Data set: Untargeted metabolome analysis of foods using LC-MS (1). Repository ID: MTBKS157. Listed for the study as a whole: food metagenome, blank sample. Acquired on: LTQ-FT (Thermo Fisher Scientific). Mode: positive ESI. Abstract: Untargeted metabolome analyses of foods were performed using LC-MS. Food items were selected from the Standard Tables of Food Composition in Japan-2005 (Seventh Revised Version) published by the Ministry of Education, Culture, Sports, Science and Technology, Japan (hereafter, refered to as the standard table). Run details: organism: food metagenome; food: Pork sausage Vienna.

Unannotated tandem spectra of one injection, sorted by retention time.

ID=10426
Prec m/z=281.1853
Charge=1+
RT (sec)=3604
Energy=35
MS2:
151.996; I=30
201.113; I=67
216.126; I=22
218.202; I=356
234.186; I=999
235.209; I=68
263.111; I=25
$$$$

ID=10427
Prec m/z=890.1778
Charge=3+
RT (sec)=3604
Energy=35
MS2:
744.155; I=98
953.150; I=95
1056.805; I=148
1113.192; I=311
1113.976; I=162
1177.273; I=999
1845.353; I=290
1870.548; I=130
1932.070; I=431
1939.563; I=567
1941.792; I=586
1942.760; I=688
1947.694; I=306
1956.370; I=169
1965.876; I=519
1968.260; I=321
1980.624; I=174
1983.592; I=127
1984.537; I=135
1990.129; I=109
1993.040; I=223
1998.104; I=756
$$$$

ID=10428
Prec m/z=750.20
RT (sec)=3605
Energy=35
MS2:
317.100; I=547
445.387; I=468
446.116; I=250
463.494; I=766
471.405; I=462
508.317; I=478
531.202; I=739
543.055; I=221
548.360; I=489
569.257; I=146
597.035; I=769
598.370; I=218
612.185; I=521
620.545; I=274
653.642; I=276
717.502; I=189
718.192; I=287
721.406; I=999
731.609; I=156
732.322; I=185
$$$$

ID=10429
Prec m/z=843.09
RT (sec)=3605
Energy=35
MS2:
300.295; I=56
390.443; I=76
426.183; I=188
444.404; I=296
445.858; I=63
462.448; I=189
606.545; I=72
620.167; I=76
624.555; I=143
626.372; I=113
627.814; I=237
634.729; I=61
666.598; I=192
667.437; I=40
718.317; I=80
744.730; I=46
758.628; I=116
789.237; I=29
806.841; I=76
825.530; I=999
833.117; I=827
$$$$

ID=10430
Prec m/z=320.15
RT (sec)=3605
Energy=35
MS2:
158.128; I=26
271.174; I=28
278.736; I=27
284.247; I=41
292.248; I=26
302.069; I=999
303.002; I=31
311.691; I=21
$$$$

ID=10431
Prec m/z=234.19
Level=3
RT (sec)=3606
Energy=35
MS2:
99.819; I=52
110.051; I=156
124.061; I=245
125.038; I=167
130.893; I=56
133.214; I=71
140.024; I=174
144.970; I=113
149.143; I=75
150.087; I=53
159.028; I=705
160.973; I=406
173.169; I=75
174.034; I=242
175.175; I=100
176.106; I=58
177.116; I=143
192.048; I=170
201.166; I=999
202.007; I=292
216.144; I=177
217.171; I=168
$$$$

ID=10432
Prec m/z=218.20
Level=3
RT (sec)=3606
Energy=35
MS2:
79.072; I=28
95.064; I=46
96.132; I=69
107.047; I=87
110.043; I=56
111.812; I=34
120.983; I=201
122.049; I=22
130.806; I=39
136.140; I=164
137.105; I=520
138.095; I=999
145.133; I=253
159.058; I=208
173.096; I=135
190.073; I=140
201.157; I=979
202.880; I=41
$$$$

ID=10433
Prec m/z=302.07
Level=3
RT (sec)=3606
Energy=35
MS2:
111.954; I=65
230.307; I=21
259.019; I=27
269.988; I=44
273.822; I=35
284.162; I=999
$$$$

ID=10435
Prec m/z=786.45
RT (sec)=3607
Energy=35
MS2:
247.163; I=67
264.233; I=100
299.975; I=94
336.337; I=82
409.359; I=86
423.409; I=115
426.434; I=154
444.328; I=220
462.447; I=106
588.504; I=225
606.171; I=141
612.563; I=53
613.297; I=53
624.579; I=246
651.182; I=59
722.059; I=58
750.162; I=345
750.923; I=55
766.030; I=445
767.992; I=354
768.611; I=999
770.406; I=135
$$$$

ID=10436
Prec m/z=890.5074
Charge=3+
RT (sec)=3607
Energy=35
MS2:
665.339; I=35
758.704; I=41
1000.304; I=43
1113.149; I=141
1120.909; I=41
1121.762; I=45
1168.298; I=68
1169.047; I=51
1177.346; I=999
1339.529; I=31
1854.270; I=63
1892.275; I=108
1901.204; I=39
1903.883; I=71
1905.550; I=39
1958.392; I=117
1970.448; I=50
1974.731; I=60
1983.684; I=36
1986.253; I=254
1992.226; I=152
1999.137; I=304
$$$$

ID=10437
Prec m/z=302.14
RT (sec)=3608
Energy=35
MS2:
112.027; I=65
284.174; I=999
285.028; I=39
$$$$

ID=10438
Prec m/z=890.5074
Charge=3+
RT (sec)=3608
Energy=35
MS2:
1112.980; I=36
1154.730; I=32
1169.080; I=33
1177.214; I=233
1599.803; I=30
1782.650; I=999
1820.723; I=31
1830.059; I=33
1853.786; I=59
1916.523; I=30
1929.490; I=49
1943.379; I=112
1957.110; I=52
1962.509; I=218
1969.646; I=60
1976.748; I=46
1980.212; I=783
1984.080; I=37
1988.904; I=67
1992.150; I=37
1995.495; I=46
1996.731; I=105
$$$$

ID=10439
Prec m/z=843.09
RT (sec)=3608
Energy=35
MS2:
300.054; I=66
379.849; I=26
414.680; I=75
444.435; I=200
446.900; I=198
540.398; I=53
588.581; I=98
606.260; I=99
620.517; I=35
624.401; I=168
627.604; I=40
664.467; I=93
741.618; I=60
755.191; I=75
782.342; I=65
784.295; I=107
796.183; I=135
809.886; I=408
825.146; I=999
826.247; I=34
826.871; I=162
$$$$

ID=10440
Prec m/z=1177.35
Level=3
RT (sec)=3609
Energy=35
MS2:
807.648; I=171
902.413; I=280
941.949; I=526
999.987; I=999
1053.937; I=130
1092.166; I=190
1102.543; I=312
$$$$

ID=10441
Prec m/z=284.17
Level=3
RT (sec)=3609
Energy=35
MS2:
199.070; I=999
$$$$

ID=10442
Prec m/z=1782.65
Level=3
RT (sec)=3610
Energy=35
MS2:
540.336; I=171
712.087; I=999
1555.288; I=189
1658.913; I=190
1722.073; I=171
1758.042; I=154
$$$$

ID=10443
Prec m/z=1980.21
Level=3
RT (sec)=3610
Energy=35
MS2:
1694.719; I=25
1725.068; I=48
1753.510; I=33
1820.964; I=40
1860.943; I=69
1862.953; I=82
1907.149; I=36
1928.752; I=36
1931.836; I=42
1941.197; I=349
1942.629; I=41
1943.586; I=28
1944.698; I=999
1951.209; I=165
1959.873; I=276
1965.898; I=26
$$$$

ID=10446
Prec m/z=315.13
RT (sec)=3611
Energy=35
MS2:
269.082; I=23
270.192; I=28
287.199; I=502
297.156; I=999
$$$$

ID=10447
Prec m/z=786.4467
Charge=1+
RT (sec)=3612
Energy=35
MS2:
282.320; I=244
300.312; I=111
324.895; I=100
391.657; I=28
426.474; I=185
440.113; I=44
444.542; I=86
462.394; I=57
486.237; I=83
569.633; I=38
571.105; I=28
586.126; I=36
588.228; I=41
600.820; I=87
605.513; I=107
606.537; I=262
624.302; I=159
649.717; I=77
712.022; I=48
725.861; I=27
750.473; I=92
768.391; I=999
$$$$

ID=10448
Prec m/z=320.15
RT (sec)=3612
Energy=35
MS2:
235.207; I=26
271.029; I=22
284.226; I=70
302.137; I=999
303.201; I=59
$$$$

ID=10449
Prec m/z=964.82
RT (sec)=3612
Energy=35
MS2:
625.212; I=44
657.140; I=76
691.746; I=95
769.201; I=25
771.171; I=21
834.653; I=77
851.079; I=90
933.102; I=57
935.772; I=24
943.077; I=999
946.269; I=253
947.570; I=119
$$$$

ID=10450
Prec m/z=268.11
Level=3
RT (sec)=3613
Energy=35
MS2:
212.026; I=999
252.192; I=44
$$$$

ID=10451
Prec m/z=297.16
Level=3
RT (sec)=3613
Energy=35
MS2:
227.149; I=160
238.240; I=24
253.214; I=232
255.164; I=94
269.128; I=999
279.213; I=36
$$$$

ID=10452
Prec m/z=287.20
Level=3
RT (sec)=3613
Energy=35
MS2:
210.035; I=51
224.249; I=58
227.162; I=185
252.109; I=167
269.136; I=282
270.097; I=999
272.176; I=818
$$$$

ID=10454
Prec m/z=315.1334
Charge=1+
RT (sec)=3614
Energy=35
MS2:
270.080; I=25
287.225; I=547
297.133; I=999
$$$$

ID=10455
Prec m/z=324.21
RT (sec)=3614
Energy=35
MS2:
212.127; I=32
268.201; I=999
$$$$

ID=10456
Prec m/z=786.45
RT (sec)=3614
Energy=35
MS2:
264.209; I=213
282.315; I=766
299.709; I=78
374.226; I=39
378.354; I=36
444.259; I=144
522.487; I=31
577.199; I=97
578.427; I=32
606.383; I=188
617.625; I=29
621.322; I=49
624.475; I=267
632.917; I=102
674.161; I=48
724.029; I=29
742.612; I=40
750.334; I=75
759.118; I=118
767.834; I=44
768.544; I=999
775.770; I=59
$$$$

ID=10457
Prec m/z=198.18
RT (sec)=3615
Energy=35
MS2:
69.003; I=123
71.980; I=101
80.924; I=143
83.008; I=447
93.032; I=258
95.009; I=174
96.896; I=646
99.945; I=214
107.057; I=371
114.016; I=251
120.986; I=319
125.054; I=125
127.955; I=150
135.100; I=110
139.947; I=112
152.107; I=234
156.191; I=152
163.188; I=114
169.979; I=204
177.078; I=145
180.063; I=999
181.190; I=303
$$$$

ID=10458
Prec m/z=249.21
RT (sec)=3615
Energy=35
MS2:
94.902; I=27
100.912; I=30
116.865; I=67
172.971; I=999
175.130; I=82
188.928; I=63
191.020; I=25
193.209; I=25
203.026; I=25
217.128; I=26
219.094; I=80
221.280; I=38
231.042; I=210
$$$$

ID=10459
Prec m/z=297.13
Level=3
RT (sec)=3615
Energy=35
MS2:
227.202; I=219
253.182; I=230
255.189; I=100
269.137; I=999
279.141; I=23
$$$$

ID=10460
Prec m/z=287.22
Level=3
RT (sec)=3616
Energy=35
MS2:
210.247; I=52
213.561; I=21
214.209; I=55
224.102; I=29
227.086; I=232
242.086; I=25
252.164; I=111
269.182; I=357
270.167; I=999
272.168; I=659
$$$$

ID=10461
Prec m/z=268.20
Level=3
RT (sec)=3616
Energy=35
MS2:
212.143; I=999
252.164; I=86
$$$$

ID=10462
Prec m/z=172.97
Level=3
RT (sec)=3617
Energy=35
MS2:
58.738; I=95
71.550; I=905
115.087; I=625
117.120; I=999
145.063; I=583
$$$$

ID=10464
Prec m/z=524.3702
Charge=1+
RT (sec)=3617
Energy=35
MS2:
184.017; I=117
506.442; I=999
$$$$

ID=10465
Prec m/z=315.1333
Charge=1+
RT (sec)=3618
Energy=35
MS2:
269.141; I=21
270.177; I=28
287.168; I=577
297.115; I=999
$$$$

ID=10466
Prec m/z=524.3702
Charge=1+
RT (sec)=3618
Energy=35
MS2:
184.032; I=105
185.004; I=43
489.312; I=33
506.394; I=653
507.441; I=999
$$$$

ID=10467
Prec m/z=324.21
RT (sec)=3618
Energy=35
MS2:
212.095; I=40
268.121; I=999
$$$$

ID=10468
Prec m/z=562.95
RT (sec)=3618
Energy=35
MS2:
287.298; I=266
312.080; I=223
330.189; I=284
337.085; I=212
376.401; I=379
433.403; I=175
452.705; I=102
478.121; I=339
480.498; I=210
503.725; I=454
517.184; I=116
518.496; I=451
526.665; I=397
530.024; I=326
535.802; I=534
544.034; I=166
545.151; I=999
553.200; I=468
$$$$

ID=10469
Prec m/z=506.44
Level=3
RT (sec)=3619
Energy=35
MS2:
311.338; I=39
447.354; I=999
$$$$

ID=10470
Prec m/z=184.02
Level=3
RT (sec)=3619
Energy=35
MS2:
86.006; I=999
124.995; I=298
$$$$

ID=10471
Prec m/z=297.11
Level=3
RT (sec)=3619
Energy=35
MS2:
227.071; I=160
253.146; I=182
255.254; I=72
269.104; I=999
279.021; I=34
$$$$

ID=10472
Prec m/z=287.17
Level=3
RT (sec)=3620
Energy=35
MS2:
210.181; I=53
214.060; I=29
224.163; I=29
227.175; I=151
252.123; I=94
269.154; I=401
270.121; I=999
272.209; I=771
$$$$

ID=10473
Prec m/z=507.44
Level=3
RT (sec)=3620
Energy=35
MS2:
312.279; I=59
340.366; I=21
447.257; I=157
448.401; I=999
489.438; I=70
$$$$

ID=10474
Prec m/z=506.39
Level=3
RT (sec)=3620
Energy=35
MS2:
268.180; I=29
291.258; I=23
311.111; I=118
323.357; I=60
327.234; I=30
447.338; I=999
448.349; I=384
$$$$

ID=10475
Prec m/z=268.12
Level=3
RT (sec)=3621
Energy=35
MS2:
212.043; I=999
252.158; I=67
$$$$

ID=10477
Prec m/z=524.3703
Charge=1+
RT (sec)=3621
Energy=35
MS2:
184.085; I=139
506.519; I=999
$$$$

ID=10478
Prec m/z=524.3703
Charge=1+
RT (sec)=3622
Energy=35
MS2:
184.067; I=160
506.442; I=999
507.536; I=454
$$$$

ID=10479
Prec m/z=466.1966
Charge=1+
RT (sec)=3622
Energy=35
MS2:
163.161; I=150
285.151; I=727
297.222; I=87
301.194; I=63
304.146; I=999
343.305; I=53
375.038; I=62
388.414; I=75
393.318; I=166
394.280; I=245
403.675; I=94
404.381; I=215
406.258; I=528
407.205; I=98
420.221; I=100
421.444; I=65
422.335; I=253
430.154; I=63
438.306; I=141
448.275; I=844
449.260; I=336
451.317; I=252
$$$$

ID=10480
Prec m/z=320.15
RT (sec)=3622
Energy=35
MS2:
217.120; I=24
270.172; I=41
271.027; I=20
284.146; I=26
288.207; I=146
289.123; I=32
302.146; I=999
$$$$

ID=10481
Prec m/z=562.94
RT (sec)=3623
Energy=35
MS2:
163.009; I=212
256.270; I=181
265.114; I=130
357.880; I=199
409.504; I=211
418.496; I=120
440.172; I=284
449.421; I=297
480.908; I=178
482.117; I=134
494.853; I=123
504.711; I=227
511.201; I=290
513.079; I=200
519.463; I=220
528.085; I=179
530.356; I=127
544.431; I=300
545.405; I=999
546.189; I=228
547.467; I=117
553.789; I=376
$$$$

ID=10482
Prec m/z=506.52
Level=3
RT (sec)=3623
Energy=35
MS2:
311.506; I=29
323.542; I=37
447.287; I=999
$$$$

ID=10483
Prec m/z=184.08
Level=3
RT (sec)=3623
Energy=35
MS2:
59.782; I=101
85.929; I=878
125.034; I=999
165.777; I=167
$$$$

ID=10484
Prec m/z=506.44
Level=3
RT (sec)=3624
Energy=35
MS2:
163.085; I=30
311.300; I=65
312.521; I=29
447.302; I=999
448.370; I=510
$$$$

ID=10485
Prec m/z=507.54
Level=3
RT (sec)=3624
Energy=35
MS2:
311.454; I=34
312.507; I=43
447.333; I=98
448.419; I=999
$$$$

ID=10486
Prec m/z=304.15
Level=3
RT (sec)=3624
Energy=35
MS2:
196.219; I=28
216.021; I=296
220.019; I=64
230.186; I=318
232.097; I=132
244.036; I=93
245.202; I=514
258.187; I=999
260.180; I=205
276.208; I=870
286.309; I=147
$$$$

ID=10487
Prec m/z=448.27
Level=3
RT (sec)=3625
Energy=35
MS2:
239.157; I=98
281.299; I=150
286.123; I=173
294.398; I=161
302.949; I=117
331.407; I=223
372.611; I=88
375.287; I=109
376.450; I=401
386.188; I=115
388.150; I=234
389.171; I=248
392.434; I=133
402.263; I=96
403.137; I=124
404.469; I=88
413.131; I=93
420.132; I=148
430.134; I=999
431.283; I=762
432.128; I=185
433.280; I=372
$$$$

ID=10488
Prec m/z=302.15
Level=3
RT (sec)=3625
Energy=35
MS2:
111.990; I=23
189.015; I=97
216.972; I=63
270.104; I=65
274.332; I=46
284.107; I=999
$$$$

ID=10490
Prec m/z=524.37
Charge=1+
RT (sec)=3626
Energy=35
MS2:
184.044; I=150
506.455; I=999
$$$$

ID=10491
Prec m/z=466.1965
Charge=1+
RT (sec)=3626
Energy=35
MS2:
232.155; I=55
239.095; I=72
267.167; I=60
285.158; I=509
286.320; I=54
297.204; I=72
301.049; I=79
304.241; I=999
319.310; I=68
392.290; I=61
393.277; I=152
394.294; I=153
404.369; I=167
406.290; I=303
420.251; I=57
422.426; I=190
430.343; I=78
438.369; I=187
448.228; I=812
449.272; I=322
450.431; I=70
451.296; I=139
$$$$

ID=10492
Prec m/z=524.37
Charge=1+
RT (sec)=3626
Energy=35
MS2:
184.035; I=131
461.179; I=28
506.464; I=227
507.443; I=999
$$$$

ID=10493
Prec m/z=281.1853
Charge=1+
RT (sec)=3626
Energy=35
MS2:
152.050; I=30
153.026; I=27
201.138; I=86
216.209; I=23
218.158; I=428
234.159; I=999
235.189; I=88
263.163; I=43
$$$$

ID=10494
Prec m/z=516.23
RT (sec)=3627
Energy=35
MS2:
159.065; I=69
239.067; I=181
286.280; I=145
296.325; I=72
308.089; I=83
343.922; I=93
362.395; I=76
368.317; I=100
381.879; I=155
399.324; I=93
403.230; I=465
414.216; I=82
417.158; I=79
427.523; I=119
435.137; I=104
444.275; I=68
459.291; I=132
470.226; I=68
471.122; I=70
475.471; I=70
480.299; I=274
498.126; I=999
$$$$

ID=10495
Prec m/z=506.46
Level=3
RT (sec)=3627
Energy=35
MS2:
181.054; I=25
311.530; I=37
447.352; I=999
$$$$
